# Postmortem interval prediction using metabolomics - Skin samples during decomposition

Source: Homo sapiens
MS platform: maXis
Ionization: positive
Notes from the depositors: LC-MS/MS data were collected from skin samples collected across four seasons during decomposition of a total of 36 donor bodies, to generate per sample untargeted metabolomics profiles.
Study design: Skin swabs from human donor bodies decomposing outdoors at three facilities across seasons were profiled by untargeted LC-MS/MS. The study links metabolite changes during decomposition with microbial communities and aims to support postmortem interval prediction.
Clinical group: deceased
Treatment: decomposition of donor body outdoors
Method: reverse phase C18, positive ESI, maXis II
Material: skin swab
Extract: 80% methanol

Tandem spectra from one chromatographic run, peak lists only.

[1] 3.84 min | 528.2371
116.065 12
181.047 12
196.073 10
224.141 9
247.086 10
283.135 10
292.078 10
311.237 9
337.107 100
337.257 10
338.104 13
413.268 9
440.282 9
508.270 10
525.327 17
526.186 10
526.287 12
526.337 11

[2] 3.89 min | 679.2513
335.187 7
337.104 61
338.107 14
365.136 100
366.140 26
367.131 7
367.173 3
367.212 5

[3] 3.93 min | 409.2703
123.056 11
141.069 8
156.169 2
169.108 2
171.102 4
180.076 2
187.132 3
190.110 3
231.113 2
250.085 2
265.158 3
267.127 3
295.156 3
391.244 8
393.241 2
407.225 5
407.276 3
409.268 100

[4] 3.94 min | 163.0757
105.033 33
163.075 100

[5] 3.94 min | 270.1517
87.100 33
92.063 37
107.081 60
113.095 51
114.058 34
126.084 35
149.052 41
170.087 33
177.127 100
180.138 34
201.071 38
207.179 55
211.097 33
219.190 51
226.222 54
227.118 55
251.156 40
254.200 36

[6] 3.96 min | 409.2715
123.054 9
124.063 3
141.071 6
163.054 4
174.127 4
226.190 3
233.099 5
238.112 3
247.162 5
267.064 4
292.149 6
339.109 5
357.238 4
363.232 4
375.216 4
391.253 10
407.178 8
409.270 100

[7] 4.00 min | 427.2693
118.076 9
144.106 14
183.111 8
202.120 9
225.121 8
227.139 8
228.193 9
277.190 8
291.102 9
295.199 10
384.240 8
407.284 8
411.214 12
412.299 11
425.226 13
425.268 17
425.293 18
427.270 100

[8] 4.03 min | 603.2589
261.076 4
261.114 27
262.114 4
263.120 4
337.106 4
365.135 100
365.199 5
366.140 24

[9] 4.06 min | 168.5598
109.096 35
125.066 25
133.103 100

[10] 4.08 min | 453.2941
105.019 4
112.083 4
123.050 8
133.104 5
136.119 5
141.068 7
210.137 4
232.136 5
261.113 12
335.179 8
361.107 4
410.316 5
433.277 9
435.283 5
436.192 4
451.137 6
451.280 75
453.294 100

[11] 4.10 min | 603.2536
261.111 36
262.109 4
363.168 3
365.138 100
366.136 20
367.170 3

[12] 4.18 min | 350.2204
99.081 88
123.119 40
139.075 51
161.055 57
161.136 43
163.112 41
173.120 76
182.114 50
189.123 43
195.134 53
213.142 95
229.073 39
241.187 39
247.087 82
277.217 75
279.237 48
295.215 100
296.233 40

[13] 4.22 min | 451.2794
141.068 28
175.103 27
182.095 28
223.154 31
257.133 29
261.101 30
295.055 26
305.261 33
333.015 28
337.235 38
363.020 26
391.211 37
431.266 30
433.287 35
449.095 30
449.214 77
449.252 100
449.283 96

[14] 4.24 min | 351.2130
114.062 11
139.058 11
147.094 8
149.103 8
165.127 12
168.111 8
191.094 9
193.123 8
200.128 8
247.208 10
265.110 9
270.198 11
288.191 8
333.151 9
334.109 9
334.199 11
349.202 25
351.209 100

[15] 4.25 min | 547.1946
175.080 4
187.026 4
189.121 4
196.165 3
198.081 3
233.077 12
234.081 7
244.168 3
310.153 3
313.217 3
337.104 100
338.104 25
339.120 5
362.280 4
393.276 3
529.316 4
545.303 8
545.346 7

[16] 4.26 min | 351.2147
84.081 8
93.063 11
127.048 15
147.117 8
186.110 8
186.182 7
188.039 7
195.004 9
213.160 8
220.172 7
220.909 9
245.073 7
254.137 7
290.135 8
317.221 8
331.206 9
349.161 11
351.217 100

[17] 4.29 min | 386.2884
88.100 13
118.052 14
181.097 13
198.116 12
200.165 100
201.167 24
228.133 31
233.081 19
235.169 13
265.189 13
267.166 13
300.133 14
352.213 12
369.239 20
379.178 18
384.228 25
384.275 14
386.285 64

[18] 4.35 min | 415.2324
125.098 18
130.125 40
131.125 12
153.095 13
189.125 12
200.169 11
214.180 27
227.127 20
230.210 100
300.215 24
302.222 10
302.229 14
311.220 13
348.224 12
397.328 12
413.215 11
413.263 10
415.236 69

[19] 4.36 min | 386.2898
90.049 6
100.078 7
189.088 6
189.112 7
198.144 23
200.200 9
211.138 7
211.172 6
214.182 55
215.184 8
226.141 7
227.148 7
229.146 7
244.153 100
245.156 13
384.212 8
384.292 6
386.290 97

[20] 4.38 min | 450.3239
105.071 30
109.105 31
137.047 67
164.105 50
167.091 28
211.137 31
216.140 29
262.194 29
264.204 60
293.209 48
295.231 40
304.187 40
311.206 39
312.220 49
432.290 53
432.312 57
448.254 52
448.302 100

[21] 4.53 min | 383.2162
105.029 31
115.073 31
125.081 30
129.110 31
164.112 38
171.200 28
189.114 36
195.130 31
240.139 32
240.237 28
242.172 28
277.228 34
331.225 30
360.252 28
381.134 38
381.191 56
381.290 75
383.212 100

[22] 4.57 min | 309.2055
100.088 18
123.083 22
125.100 24
131.089 18
167.109 18
169.087 23
193.129 43
208.154 20
251.186 21
273.191 53
274.184 27
275.211 20
289.140 21
291.195 34
293.177 17
307.162 22
307.240 26
309.202 100

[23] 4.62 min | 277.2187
97.103 73
109.101 58
129.062 77
141.090 52
147.046 75
167.069 60
181.059 64
190.156 58
195.146 51
197.146 82
207.133 51
207.187 55
209.118 48
217.105 56
233.142 100
235.203 64
260.149 46
261.217 44

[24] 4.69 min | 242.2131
88.108 51
93.073 49
99.081 60
109.103 80
111.092 63
113.086 100
118.066 46
119.076 61
125.095 63
142.123 63
155.094 76
159.065 49
177.134 44
200.158 44
224.183 73
225.140 58
226.170 70
226.221 86

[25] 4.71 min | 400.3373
211.131 47
212.135 24
212.195 47
214.215 37
228.224 27
242.210 38
244.189 15
272.227 15
284.226 29
286.238 16
295.245 19
298.240 14
311.214 22
381.322 15
383.325 15
398.262 24
398.326 99
400.334 100

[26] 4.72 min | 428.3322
130.092 6
155.140 7
172.114 6
196.195 15
196.207 14
197.217 7
240.199 9
242.213 100
243.214 27
268.184 6
268.220 6
272.186 10
286.200 13
410.273 17
426.163 10
426.208 9
426.267 12
428.338 55

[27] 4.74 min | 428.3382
105.077 19
210.227 45
214.209 16
227.120 22
237.135 15
238.210 31
240.194 57
242.156 16
242.214 65
243.143 15
256.227 99
286.201 100
307.231 15
343.203 19
409.330 16
413.274 17
426.276 20
426.295 20

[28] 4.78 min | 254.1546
93.067 80
95.084 86
105.070 60
122.097 60
127.108 52
133.088 52
155.139 55
159.097 65
163.083 71
165.119 49
175.099 67
177.143 93
184.086 73
184.183 77
198.098 54
208.181 46
235.154 76
239.129 100

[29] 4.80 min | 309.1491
137.062 15
147.067 5
157.071 10
162.059 12
163.076 7
178.082 6
179.046 7
208.082 7
235.074 18
249.097 7
249.141 6
250.089 5
267.102 10
273.181 8
275.202 7
277.212 6
293.193 12
309.148 100

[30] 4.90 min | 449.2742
103.051 12
153.040 38
154.032 13
170.086 25
183.123 12
189.090 11
235.112 13
246.157 12
262.177 10
280.238 19
297.239 11
354.254 10
371.223 10
431.273 23
433.279 17
447.251 22
447.303 21
449.276 100

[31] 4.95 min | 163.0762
105.010 47
105.034 100
106.043 41

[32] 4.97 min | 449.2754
131.067 6
141.125 9
153.041 38
183.136 14
219.133 6
233.075 8
264.203 5
277.209 6
279.197 6
305.189 7
431.208 5
431.257 17
433.235 6
447.175 7
447.213 6
447.269 5
447.342 9
449.276 100

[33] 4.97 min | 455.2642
129.106 90
141.067 66
160.110 87
173.101 64
202.133 65
208.160 70
215.176 72
263.202 76
278.214 73
289.149 79
300.160 73
339.220 87
352.226 67
400.250 94
426.220 74
437.280 64
453.229 87
453.284 100

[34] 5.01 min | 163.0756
78.039 19
104.996 16
105.019 31
105.038 36
106.082 5
107.085 14
163.072 100

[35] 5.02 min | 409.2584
129.093 4
169.079 5
219.165 4
227.180 5
229.128 4
233.166 4
250.184 4
269.092 4
275.247 4
294.168 4
295.230 6
308.180 5
394.333 4
407.205 5
407.241 5
407.265 4
407.337 6
409.258 100

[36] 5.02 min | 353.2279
165.134 31
183.156 23
189.115 23
207.116 19
214.078 19
220.181 22
231.203 20
235.132 19
249.227 20
259.170 21
334.187 22
335.142 29
335.302 21
336.235 26
337.191 26
351.188 62
351.213 100
351.278 31

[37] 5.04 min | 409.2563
97.106 13
176.141 12
183.111 11
198.228 12
206.145 13
256.956 10
289.187 10
298.245 11
305.221 22
322.234 11
336.139 11
346.253 11
364.274 11
389.302 12
407.185 13
407.245 33
407.325 14
409.259 100

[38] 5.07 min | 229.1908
88.105 54
98.096 57
99.043 59
101.063 46
113.059 56
122.077 76
124.040 62
135.080 53
144.098 33
149.060 54
159.119 74
160.964 55
167.154 70
192.194 53
199.031 40
200.187 71
211.111 100
212.245 44

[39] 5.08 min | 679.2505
335.213 16
336.213 5
337.105 48
337.235 6
338.108 7
365.136 100
366.141 24
367.155 5
677.441 3

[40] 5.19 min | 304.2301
97.102 11
104.962 7
105.028 7
105.040 10
106.026 8
122.065 17
132.097 6
138.098 7
161.100 6
161.135 6
183.173 7
220.113 6
240.233 100
241.236 20
249.190 6
287.176 9
288.225 7
304.227 38

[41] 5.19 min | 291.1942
95.070 54
97.061 77
105.062 56
107.085 69
111.083 100
152.082 50
188.115 52
206.149 45
207.168 46
211.186 83
217.171 52
233.111 50
246.169 57
273.183 55
275.168 59
275.198 91
289.208 41
289.248 55

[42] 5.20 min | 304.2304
97.028 21
136.132 23
148.085 20
150.106 25
151.103 37
173.072 20
174.017 25
188.108 27
203.183 23
205.159 23
240.226 100
241.227 25
245.074 28
259.168 28
277.184 22
285.060 29
285.133 24
286.123 23

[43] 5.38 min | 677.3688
335.216 10
336.226 3
337.104 38
338.111 4
365.047 4
365.136 100
365.198 9
366.137 20
367.146 4

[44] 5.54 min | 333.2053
111.105 6
123.112 5
149.059 100
150.062 18
151.072 6
165.134 5
177.131 6
179.148 5
246.148 8
279.130 5
279.179 8
279.234 6
287.163 6
297.237 7
302.138 7
316.218 7
331.193 7
331.294 6

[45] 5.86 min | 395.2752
100.040 7
144.057 9
149.100 9
167.112 7
195.121 7
196.213 10
224.199 20
226.221 7
255.126 8
264.189 7
281.133 7
292.192 7
316.109 9
322.223 10
361.277 8
393.270 26
393.316 12
395.276 100

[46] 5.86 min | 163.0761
105.033 100
117.781 9
146.514 14
160.517 14

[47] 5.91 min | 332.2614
100.071 7
105.030 8
144.074 8
149.062 100
153.098 7
157.103 10
175.118 9
187.141 6
189.902 8
205.089 10
230.178 11
235.121 7
268.261 52
269.271 12
295.193 10
297.170 6
313.169 8
313.223 39

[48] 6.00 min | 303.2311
91.054 25
93.058 13
131.075 11
161.137 15
187.111 15
189.171 15
195.129 11
199.141 13
201.123 20
205.126 21
212.221 35
212.235 26
243.217 17
256.104 11
257.198 13
284.246 18
285.216 22
303.227 100

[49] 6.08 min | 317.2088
95.089 5
97.067 3
105.035 8
115.041 3
125.117 4
147.123 3
149.061 33
150.041 2
169.117 3
171.133 4
179.138 3
245.232 5
263.235 4
269.246 3
278.209 3
297.287 3
315.188 3
317.207 100

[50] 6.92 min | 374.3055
83.049 5
88.096 5
89.063 5
103.058 6
105.037 5
109.099 6
120.952 7
121.038 10
121.064 21
133.090 8
138.096 11
151.096 5
155.138 5
195.125 22
215.071 4
220.123 5
372.347 4
374.302 100

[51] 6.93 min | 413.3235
91.050 2
125.058 2
151.149 2
171.070 2
178.091 2
193.119 2
228.118 2
231.207 2
234.231 2
243.123 2
247.236 2
348.315 2
395.298 2
397.333 2
411.306 2
411.344 2
411.372 2
413.320 100

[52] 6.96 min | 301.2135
88.115 13
91.046 6
107.058 6
113.111 6
139.153 8
151.146 7
181.167 8
183.118 8
189.133 9
261.150 9
262.174 6
263.206 8
264.238 11
281.223 7
285.170 6
285.203 10
299.146 8
301.209 100

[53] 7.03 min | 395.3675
95.088 28
109.103 30
114.066 19
131.119 84
156.090 19
163.080 29
163.114 22
174.132 19
185.133 20
195.124 69
243.225 25
263.231 19
367.347 19
367.382 23
377.276 24
377.330 100
378.329 30
393.297 22

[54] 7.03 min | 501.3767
109.101 2
114.132 2
171.069 2
183.174 2
224.151 4
233.063 3
237.112 2
245.182 2
257.224 2
279.180 2
312.260 3
351.327 2
359.240 2
381.342 2
395.083 2
498.369 2
499.344 3
501.374 100

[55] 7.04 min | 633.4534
95.079 1
140.066 1
263.232 1
303.087 1
333.199 1
337.057 2
337.103 18
338.104 5
353.218 1
365.136 5
375.260 2
613.438 1
630.475 1
630.515 2
631.340 1
631.406 2
631.447 3
633.450 100

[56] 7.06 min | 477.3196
110.096 8
167.069 11
176.124 8
177.090 10
183.095 29
247.130 33
249.153 10
283.165 11
317.200 9
335.219 64
336.229 15
337.222 13
343.268 8
365.224 15
462.370 8
475.312 25
475.374 13
477.320 100

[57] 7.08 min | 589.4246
256.263 26
257.263 7
270.148 1
293.207 2
295.239 2
313.263 3
313.274 3
335.253 3
337.042 4
337.104 22
338.119 2
411.355 2
586.374 3
586.427 2
586.466 2
587.429 2
587.474 1
589.428 100

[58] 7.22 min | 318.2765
147.121 16
149.055 18
150.063 18
151.065 23
214.139 17
235.140 16
239.136 12
247.117 15
271.192 12
275.174 13
277.171 14
277.196 13
302.277 8
313.230 13
316.247 5
316.302 16
318.281 100

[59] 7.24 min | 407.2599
95.091 17
195.124 17
245.215 11
263.235 11
280.235 12
338.207 13
346.287 12
349.815 13
350.342 12
388.335 16
389.298 12
390.367 12
392.337 15
405.218 11
405.254 15
405.308 18
405.354 24
407.261 100

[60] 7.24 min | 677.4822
97.045 6
227.126 8
249.151 7
265.244 9
304.253 7
337.043 7
337.100 32
365.133 95
365.256 7
366.144 15
379.278 9
393.199 8
393.269 20
394.276 8
674.465 10
674.511 6
675.448 19
677.489 100

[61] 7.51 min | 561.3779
207.103 9
207.136 43
208.143 5
249.147 29
250.148 11
251.125 29
263.237 5
265.139 7
267.156 44
279.233 7
295.223 5
298.146 12
335.222 17
558.368 17
558.433 5
559.361 19
559.419 13
561.378 100

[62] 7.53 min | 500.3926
107.080 16
170.123 53
207.105 22
227.111 16
253.136 17
313.277 35
339.286 21
382.280 19
423.286 27
478.935 16
482.340 35
482.388 38
484.355 15
497.361 48
498.361 100
498.422 17
498.454 16
500.400 37

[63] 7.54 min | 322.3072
88.094 20
136.078 18
165.127 12
167.100 11
177.157 14
181.159 15
196.172 16
212.203 11
217.894 5
241.133 13
266.226 14
285.137 8
303.161 7
315.232 10
320.270 10
322.304 100

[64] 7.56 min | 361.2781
105.008 13
105.037 100
106.036 11
107.032 17
121.103 17
123.041 45
155.085 15
163.079 82
196.173 15
203.180 17
264.192 13
271.162 13
301.196 13
342.222 12
359.142 11
359.220 29
359.260 44
359.301 11

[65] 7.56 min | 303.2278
91.046 62
127.147 62
190.031 35
212.250 68
226.200 53
269.158 66
301.207 100

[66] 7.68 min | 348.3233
88.115 48
93.070 59
109.096 36
131.091 31
137.091 31
165.172 24
166.977 35
177.136 31
177.158 38
211.192 26
219.202 36
240.232 100
254.243 27
266.238 50
269.139 26
279.137 49
346.310 24
346.355 37

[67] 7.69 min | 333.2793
95.084 10
105.067 8
121.103 9
135.120 12
149.025 7
149.062 20
163.145 6
165.113 5
175.114 8
181.122 11
191.177 8
195.137 6
205.197 6
237.187 7
249.188 9
297.226 5
331.272 6
333.275 100

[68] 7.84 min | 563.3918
207.105 28
207.134 100
208.144 21
247.249 10
249.123 10
249.140 11
251.125 38
252.117 13
265.231 17
265.255 27
267.155 56
281.122 14
283.256 17
298.142 19
409.257 16
561.374 13
561.426 14
563.392 65

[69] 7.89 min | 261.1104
245.221 5
261.109 100

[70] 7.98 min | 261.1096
163.115 6
259.104 7
261.113 100

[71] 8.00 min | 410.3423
95.084 57
111.119 63
119.088 57
120.080 66
122.097 56
125.121 72
138.139 57
182.104 82
187.146 57
189.165 100
194.111 54
198.134 62
232.173 84
234.227 56
249.104 64
316.280 55
392.260 55
408.367 68

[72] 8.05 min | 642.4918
170.120 90
227.109 51
259.217 36
283.189 28
305.171 36
313.285 30
314.235 32
337.106 29
386.258 100
387.251 29
455.367 36
482.383 28
483.400 29
639.490 38
639.533 29
640.447 34
640.498 38
642.490 89

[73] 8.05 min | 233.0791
95.972 2
174.118 5
233.081 100

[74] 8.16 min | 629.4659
111.116 36
213.112 49
231.117 43
239.244 45
263.131 37
275.207 34
295.234 39
337.266 30
349.198 31
351.243 46
355.194 37
373.224 100
374.222 43
611.411 65
611.465 53
613.491 68
626.430 47
627.424 66
